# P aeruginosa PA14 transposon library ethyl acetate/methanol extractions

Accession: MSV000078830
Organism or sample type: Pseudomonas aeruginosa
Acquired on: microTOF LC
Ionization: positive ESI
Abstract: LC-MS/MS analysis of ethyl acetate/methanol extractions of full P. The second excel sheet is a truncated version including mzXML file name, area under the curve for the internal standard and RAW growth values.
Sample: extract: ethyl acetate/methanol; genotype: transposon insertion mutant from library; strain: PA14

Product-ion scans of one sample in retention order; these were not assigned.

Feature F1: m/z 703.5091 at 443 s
122.1067	5
169.0406	6
190.1208	13
230.1097	5
260.1594	13
264.1172	6
285.0154	5
286.1721	8
288.1997	7
304.1604	17
322.1709	12
366.1485	6
434.2869	16
437.3028	9
462.2851	8
471.0950	6
479.2648	9
591.3839	18
592.3826	6
700.9629	8
701.3868	19
703.5143	100

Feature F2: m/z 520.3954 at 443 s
149.0933	13
163.1102	10
173.0954	10
179.0632	6
190.1196	6
191.1104	29
192.1106	9
209.1107	17
232.1319	12
241.1654	5
250.1431	100
251.1421	12
254.1342	6
270.3063	5
278.1425	25
296.1469	21
382.3505	7
408.2820	8
409.2735	8
494.2697	8
517.3882	6
520.4005	31

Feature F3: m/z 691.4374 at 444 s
130.1590	12
149.0971	7
205.0895	24
233.0774	32
244.1273	7
251.0939	100
252.0925	13
260.1662	7
269.0999	15
272.1201	7
286.1873	8
325.1618	7
472.3392	6
516.3224	10
576.3579	7
610.4764	7
628.4479	8
629.4404	7
631.4180	15
688.4755	37
689.4880	31
691.4442	53

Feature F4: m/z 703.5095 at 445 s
173.0999	5
182.0775	7
187.0914	8
219.0955	6
237.1036	6
247.1503	7
251.0940	6
281.1378	5
286.1750	8
304.1524	9
329.2669	5
350.1613	8
351.1554	6
367.1480	5
416.2863	5
434.3172	9
462.2903	6
476.2260	6
479.2679	9
591.3885	18
593.4619	6
703.5136	100

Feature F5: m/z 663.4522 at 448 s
136.1077	3
147.1113	3
177.1147	3
277.0326	3
307.1155	4
308.0992	3
327.0802	12
363.1649	4
383.1386	41
384.1385	6
439.2026	59
440.2010	13
451.2193	3
495.2655	100
496.2658	32
497.2755	6
551.3253	64
552.3342	27
553.3351	4
607.3969	33
608.3890	21
609.3931	3

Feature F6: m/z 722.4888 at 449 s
317.1208	8
363.1695	7
383.1481	11
439.2040	49
440.2214	12
495.2635	100
496.2706	29
497.2983	7
551.3300	71
552.3299	14
553.3372	8
571.3427	8
578.4879	9
607.3927	57
608.1761	9
608.3902	31
609.4050	12
663.4533	8
664.4678	14
665.4760	9
685.4319	83
686.4327	12

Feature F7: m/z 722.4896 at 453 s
262.1409	6
307.1095	9
363.1642	6
383.1303	18
439.2013	26
439.3153	7
440.2006	12
495.2596	55
496.2697	28
497.2662	5
551.3214	59
552.3237	21
577.4980	7
607.3925	68
608.4037	15
609.4046	5
611.4046	8
663.4437	25
685.4313	100
691.1381	6
695.0312	5
720.0381	9

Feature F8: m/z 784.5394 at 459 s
119.0625	6
122.0973	100
123.0912	19
124.0942	16
311.2928	12
335.2293	6
349.1777	5
362.2448	7
439.2196	9
495.2691	24
551.3331	5
593.4036	7
607.3818	7
614.2660	5
663.4746	9
685.4084	5
701.4544	6
781.4727	6

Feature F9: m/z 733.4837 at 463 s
187.0800	17
191.0618	12
193.0847	12
205.0868	23
207.1067	15
215.0721	13
233.0777	39
239.0806	17
255.0818	11
261.0785	12
279.0822	67
294.1364	12
297.0962	31
311.3022	20
353.1577	30
391.2750	12
490.9578	11
561.3482	17
621.3582	15
673.4568	40
731.5162	12
733.4845	100

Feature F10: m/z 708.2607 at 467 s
279.1151	4
299.0252	8
301.0220	4
315.0519	6
317.0374	5
319.0368	4
333.0637	9
383.0830	13
399.0709	4
415.1067	3
417.1207	5
433.1190	12
461.0646	4
651.2074	13
652.2023	8
653.2016	7
667.2371	100
668.2420	41
669.2393	45
670.2385	12
671.2147	8
685.2489	4

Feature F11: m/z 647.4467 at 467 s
149.0582	3
150.0872	4
190.1202	3
193.0442	3
198.0944	3
213.0757	7
260.1535	3
311.6959	4
322.1693	4
338.2215	3
350.1492	5
365.1843	3
371.2509	4
423.1891	4
426.2027	3
461.2628	3
481.2748	3
535.3260	5
536.3340	11
537.3476	9
645.4698	4
647.4488	100

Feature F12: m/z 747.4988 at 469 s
187.0778	18
205.0900	30
223.0955	10
233.0796	19
251.0911	79
252.0977	11
253.0949	8
269.0999	65
270.1070	17
288.1877	7
308.1507	9
404.2078	7
463.2363	8
575.3649	11
576.3577	8
628.4716	8
632.4177	9
635.3737	12
687.4800	8
744.5469	18
745.5526	18
747.5060	100

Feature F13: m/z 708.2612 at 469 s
286.1785	8
299.0375	7
311.2916	8
315.0502	12
333.0323	8
384.0845	8
385.0831	8
415.1241	8
418.1623	9
433.1133	24
435.1228	8
463.0656	9
531.3447	8
553.3875	9
612.1700	8
651.2156	10
652.2272	9
667.2419	100
668.2416	39
669.2378	58
670.2484	16
671.2169	14

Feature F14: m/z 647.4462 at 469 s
131.8878	10
167.0689	13
193.0408	9
196.0726	13
211.0573	10
213.0781	31
286.1570	11
304.1537	12
318.2578	9
343.2227	8
366.1725	12
379.2405	8
391.2888	17
392.3318	12
475.2124	15
480.2417	8
532.3590	9
535.3153	18
536.3225	18
538.3319	9
589.4415	24
647.4498	100

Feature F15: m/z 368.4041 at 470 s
130.1587	57
170.1112	48
309.7640	45
313.3531	61
324.3245	100
339.1960	43
366.3766	50

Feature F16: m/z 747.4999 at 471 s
159.0816	18
177.0864	18
187.0773	16
205.0840	27
223.0999	29
233.0824	57
234.0837	12
244.1316	13
251.0912	78
269.1041	73
270.1106	11
403.2077	22
463.2353	22
572.3878	12
575.3577	21
627.4822	13
684.5305	14
687.4847	22
688.4966	19
744.5457	40
745.5534	21
747.5048	100

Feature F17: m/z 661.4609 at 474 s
137.0541	5
150.1266	5
161.0571	7
179.0753	5
225.0749	18
243.0894	6
257.1404	5
265.0710	6
377.1924	5
378.2111	9
420.1982	5
437.2132	6
489.3116	6
490.3236	8
521.9103	7
549.3420	14
550.3420	6
551.3393	8
601.4405	9
658.4985	6
659.5226	6
661.4664	100

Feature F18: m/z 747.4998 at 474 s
133.0837	7
143.0810	8
205.0857	24
216.1343	7
224.1003	7
242.0669	6
251.0923	100
252.0984	12
262.1422	10
269.1010	8
289.2058	7
290.1427	11
304.9812	7
311.2951	9
348.1291	11
379.2654	8
381.2195	12
575.3432	7
581.3521	8
744.5276	17
745.4574	12
747.4987	51

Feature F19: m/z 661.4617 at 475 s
133.0637	5
151.0701	4
161.0592	8
179.0671	10
189.0547	5
197.0824	3
207.0666	19
225.0736	58
226.0812	5
243.0885	8
283.2637	5
377.1921	12
489.3203	17
490.3279	8
546.3741	5
547.3694	4
549.3439	14
601.4428	11
602.4553	5
657.4433	4
658.5084	9
661.4669	100

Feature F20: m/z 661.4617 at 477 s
136.0488	3
149.1367	3
161.0580	9
179.0680	10
197.0833	7
207.0631	15
208.0651	4
225.0755	59
226.0793	5
243.0863	9
377.1974	13
434.2470	4
489.3198	16
546.3820	8
549.3410	16
550.3435	7
551.3282	4
601.4509	17
602.4503	8
658.5067	17
659.5101	7
661.4664	100

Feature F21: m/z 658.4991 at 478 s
151.0733	18
167.0659	7
179.0704	23
197.0828	10
207.0693	13
210.0865	7
225.0742	100
226.0822	17
261.1352	9
266.1205	8
317.1790	6
377.1892	15
419.2195	7
434.2566	11
437.2279	8
489.3154	16
544.3541	8
546.3741	22
547.3675	9
549.3466	30
601.4511	24
602.4353	8

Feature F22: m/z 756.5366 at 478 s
122.0961	9
150.1204	9
213.1185	10
228.1320	11
248.1445	8
256.1366	15
257.1306	15
274.1418	16
283.2751	8
286.1791	23
288.1948	10
292.1588	13
302.1425	23
311.2922	14
320.1479	50
321.1453	14
472.2668	32
473.2665	9
584.3953	13
644.4194	10
696.5118	17
756.5425	100

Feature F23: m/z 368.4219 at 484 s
255.2928	6
324.3191	17
366.6228	8
368.4196	100

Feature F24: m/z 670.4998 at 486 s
100.1100	5
156.0243	5
199.0639	5
221.0808	5
232.1724	6
260.1631	5
271.2277	6
277.1275	4
283.2632	14
312.2917	4
334.1295	15
363.1398	7
428.2667	4
446.2588	9
447.2599	11
558.3683	31
559.3777	6
597.5200	5
641.4583	5
668.5198	7
670.4960	100

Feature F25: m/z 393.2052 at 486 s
150.0243	96
306.1606	100
391.2224	100

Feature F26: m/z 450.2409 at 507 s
94.0754	11
168.0136	8
199.1000	8
200.8577	11
349.1867	8
392.1571	8
410.2214	7
441.7235	10
447.2253	9
450.2435	100

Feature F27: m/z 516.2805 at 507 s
89.0655	8
122.0919	5
177.1144	5
187.1347	7
236.8186	5
253.2596	8
258.1418	7
329.1895	6
389.2468	6
449.4601	6
476.3643	6
496.2387	5
513.4766	7
513.7646	7
514.3343	5
514.5397	7
516.2831	100

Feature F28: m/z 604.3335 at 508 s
89.0632	32
113.0615	34
133.0915	31
144.0743	28
166.0215	30
166.0872	78
177.1073	100
233.1369	41
239.1509	34
260.1447	30
264.2940	36
283.1575	28
283.2677	57
311.3039	27
401.2884	33
406.2065	37
475.3362	33
501.3104	30
568.3031	63
597.2603	40
600.6453	45
600.9941	39

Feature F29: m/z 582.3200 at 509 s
89.0610	9
131.0697	6
140.0405	5
144.0772	8
167.0909	7
177.1156	5
178.1181	8
221.1395	5
226.9593	5
264.2629	5
271.9127	6
286.1553	6
309.1820	7
314.2122	5
340.2662	6
370.2221	7
419.2158	6
531.3024	5
579.0355	7
579.6722	5
580.4380	6
582.3271	100

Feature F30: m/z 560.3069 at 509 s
89.0632	8
133.0915	9
144.0743	7
184.0967	6
222.1359	4
258.8920	7
262.1740	5
266.1937	5
282.1930	6
286.1795	7
303.1815	5
343.2357	7
364.3586	5
391.2014	9
437.1305	5
464.2453	5
494.2709	8
531.3024	7
531.7874	6
551.3701	5
557.4777	6
560.3133	100
